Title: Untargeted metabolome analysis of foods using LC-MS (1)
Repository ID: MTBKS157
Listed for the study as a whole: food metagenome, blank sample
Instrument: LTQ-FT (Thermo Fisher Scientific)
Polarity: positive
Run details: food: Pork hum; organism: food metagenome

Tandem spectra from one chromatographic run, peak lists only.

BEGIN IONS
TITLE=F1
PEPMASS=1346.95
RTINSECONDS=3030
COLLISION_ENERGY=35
1801.079 21
1887.183 32
1909.938 18
1924.824 76
1928.664 28
1942.219 29
1954.920 17
1967.950 12
1968.784 12
1974.446 52
1982.003 12
1983.728 65
1985.062 100
1993.622 19
END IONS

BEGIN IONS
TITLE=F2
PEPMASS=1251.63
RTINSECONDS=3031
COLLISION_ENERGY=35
419.771 29
593.305 13
699.673 22
904.354 56
924.690 29
939.686 26
995.142 13
1073.076 17
1171.296 15
1202.041 100
1213.261 29
1231.244 53
1238.164 54
END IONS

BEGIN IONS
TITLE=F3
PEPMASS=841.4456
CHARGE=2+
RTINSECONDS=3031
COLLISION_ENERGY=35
593.405 20
625.523 26
710.098 15
750.141 16
775.240 21
795.398 26
821.052 40
823.696 37
857.759 22
1046.155 24
1057.693 100
1089.543 15
1097.564 19
1255.634 24
END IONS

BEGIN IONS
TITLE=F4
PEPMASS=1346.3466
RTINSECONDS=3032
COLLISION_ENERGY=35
1319.973 100
END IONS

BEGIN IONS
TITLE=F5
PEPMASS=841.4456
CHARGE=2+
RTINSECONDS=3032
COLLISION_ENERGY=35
475.122 1
526.335 2
597.652 1
607.406 15
625.446 59
626.521 3
767.037 11
767.984 1
908.477 1
1057.565 100
1058.661 6
1156.394 6
1207.828 4
END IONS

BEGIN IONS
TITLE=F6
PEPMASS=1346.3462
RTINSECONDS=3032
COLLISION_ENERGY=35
1861.401 25
1865.587 27
1923.712 24
1951.637 43
1959.284 24
1962.542 36
1972.753 40
1978.370 30
1980.043 81
1983.711 23
1985.938 42
1988.605 36
1995.976 100
1997.241 96
END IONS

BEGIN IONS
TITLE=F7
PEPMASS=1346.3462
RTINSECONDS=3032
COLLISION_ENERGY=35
1297.389 100
1307.845 84
END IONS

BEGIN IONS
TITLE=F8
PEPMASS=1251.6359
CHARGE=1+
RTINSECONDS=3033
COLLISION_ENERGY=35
540.134 28
894.885 33
953.818 32
985.559 65
1014.253 80
1039.723 26
1056.377 20
1146.209 46
1164.659 22
1180.514 29
1208.120 66
1211.348 45
1226.822 23
1236.902 100
END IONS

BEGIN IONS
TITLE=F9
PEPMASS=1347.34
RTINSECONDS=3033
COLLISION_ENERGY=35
1313.487 100
1318.120 66
END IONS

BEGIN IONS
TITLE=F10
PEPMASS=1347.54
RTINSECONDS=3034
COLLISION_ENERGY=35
698.430 49
1297.384 81
1300.855 56
1313.849 50
1319.734 100
END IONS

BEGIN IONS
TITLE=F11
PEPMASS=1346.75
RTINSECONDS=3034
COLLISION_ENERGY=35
1135.542 100
END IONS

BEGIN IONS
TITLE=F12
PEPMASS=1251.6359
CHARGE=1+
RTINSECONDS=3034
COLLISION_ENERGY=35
690.484 39
738.892 48
816.666 42
1068.940 29
1079.701 54
1090.325 35
1110.350 31
1163.181 48
1168.306 98
1187.097 57
1189.948 80
1191.830 100
1220.372 49
1234.754 81
END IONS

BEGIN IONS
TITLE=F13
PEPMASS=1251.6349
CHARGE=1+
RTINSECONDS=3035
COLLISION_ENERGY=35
599.375 5
760.278 10
871.137 5
998.405 3
999.237 15
1038.484 8
1089.382 21
1098.631 23
1102.356 15
1121.288 32
1194.193 100
1201.653 54
1218.010 37
1222.528 24
END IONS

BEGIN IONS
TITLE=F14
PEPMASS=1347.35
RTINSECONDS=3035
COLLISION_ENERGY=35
730.051 38
1282.256 40
1310.851 57
1313.776 100
1315.242 37
END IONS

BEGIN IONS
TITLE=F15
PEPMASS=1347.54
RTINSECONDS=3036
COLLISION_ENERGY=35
716.711 68
1296.482 66
1306.193 65
1314.477 69
1328.436 100
END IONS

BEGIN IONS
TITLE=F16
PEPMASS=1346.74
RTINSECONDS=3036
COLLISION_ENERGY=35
1914.567 48
1923.532 40
1936.341 55
1942.479 62
1953.061 68
1954.125 64
1963.906 42
1968.697 88
1984.390 100
1986.242 80
1988.654 72
1992.125 42
1996.586 62
1998.087 87
END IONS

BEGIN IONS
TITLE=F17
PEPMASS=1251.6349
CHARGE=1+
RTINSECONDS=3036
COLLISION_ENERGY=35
603.517 23
622.719 62
783.555 100
1148.250 76
1168.448 42
1234.824 100
END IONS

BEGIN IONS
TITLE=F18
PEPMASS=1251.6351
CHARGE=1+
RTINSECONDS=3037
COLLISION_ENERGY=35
426.766 59
507.506 100
645.180 15
698.393 6
730.715 33
858.636 26
875.910 12
1173.709 39
1175.433 22
1234.905 9
1235.952 26
1237.693 97
END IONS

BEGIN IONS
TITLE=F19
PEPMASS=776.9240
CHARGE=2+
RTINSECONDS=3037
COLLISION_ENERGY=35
326.208 11
475.622 16
478.077 7
496.423 23
676.239 9
702.350 31
716.500 9
764.704 18
908.417 10
923.896 9
970.932 11
978.837 14
1057.646 100
1078.480 33
END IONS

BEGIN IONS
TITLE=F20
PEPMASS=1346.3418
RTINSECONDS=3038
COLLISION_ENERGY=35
386.597 43
716.102 51
1282.795 52
1305.230 100
1307.625 49
1313.646 72
1320.075 51
1327.824 78
END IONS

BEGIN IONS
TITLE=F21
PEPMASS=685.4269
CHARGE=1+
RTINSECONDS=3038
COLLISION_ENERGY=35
211.142 9
231.047 2
245.048 3
324.212 11
342.073 5
423.390 3
427.315 6
441.401 51
455.195 40
540.382 18
568.404 100
588.433 6
649.393 4
667.537 12
END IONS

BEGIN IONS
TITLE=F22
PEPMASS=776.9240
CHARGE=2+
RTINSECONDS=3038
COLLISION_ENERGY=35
326.144 3
397.367 6
475.262 28
496.258 40
603.481 3
702.380 52
837.372 6
908.528 10
950.459 10
1057.580 100
1058.549 6
1078.690 67
1156.622 8
1403.749 3
END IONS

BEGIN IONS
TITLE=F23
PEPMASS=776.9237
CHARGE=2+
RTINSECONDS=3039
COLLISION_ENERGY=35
326.114 5
468.354 6
475.292 29
496.295 33
688.479 5
702.441 63
863.754 9
927.568 7
950.769 5
1057.516 100
1058.199 4
1078.553 50
1156.339 8
1421.533 4
END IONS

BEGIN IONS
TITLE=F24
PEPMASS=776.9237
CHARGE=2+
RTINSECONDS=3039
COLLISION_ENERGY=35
468.332 5
475.260 26
478.370 4
496.351 48
652.860 5
702.501 56
874.381 5
908.426 5
950.690 5
1057.574 100
1058.495 6
1078.562 72
1079.643 7
1156.642 10
END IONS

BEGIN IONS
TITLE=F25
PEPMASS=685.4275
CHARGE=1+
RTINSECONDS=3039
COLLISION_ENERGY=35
211.028 4
245.003 5
324.193 12
342.154 5
358.190 3
421.205 2
426.349 2
427.381 7
441.347 46
455.295 39
540.426 11
568.403 100
586.375 2
667.468 12
END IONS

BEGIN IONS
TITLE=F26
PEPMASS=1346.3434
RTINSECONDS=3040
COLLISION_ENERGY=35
1286.373 94
1313.291 100
END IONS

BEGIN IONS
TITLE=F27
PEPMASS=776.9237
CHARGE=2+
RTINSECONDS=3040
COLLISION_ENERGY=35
475.383 23
476.373 10
478.474 9
496.350 61
497.305 27
688.868 10
702.798 94
951.720 9
1057.665 63
1058.620 100
1078.852 57
1079.752 71
1157.725 9
1404.942 8
END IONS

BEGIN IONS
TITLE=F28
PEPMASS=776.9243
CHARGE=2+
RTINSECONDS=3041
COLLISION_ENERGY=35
326.028 7
397.337 5
475.286 21
496.352 52
702.458 56
755.192 7
761.050 10
837.462 5
855.238 6
908.374 8
950.626 5
1057.569 100
1078.688 58
1156.630 5
END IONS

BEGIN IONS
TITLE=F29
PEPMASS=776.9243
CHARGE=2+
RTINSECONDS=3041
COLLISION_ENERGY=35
326.219 4
397.300 7
475.259 23
478.406 6
496.385 52
702.452 72
716.272 5
837.557 5
908.461 7
1057.560 100
1058.680 10
1078.633 74
1079.762 9
1156.692 6
END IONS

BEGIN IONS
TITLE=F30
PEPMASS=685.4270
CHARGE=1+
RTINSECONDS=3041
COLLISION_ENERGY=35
210.972 5
231.093 3
245.139 3
324.175 11
342.192 5
426.756 5
427.407 3
441.376 51
455.226 33
540.320 16
568.417 100
586.360 2
588.442 3
667.421 12
END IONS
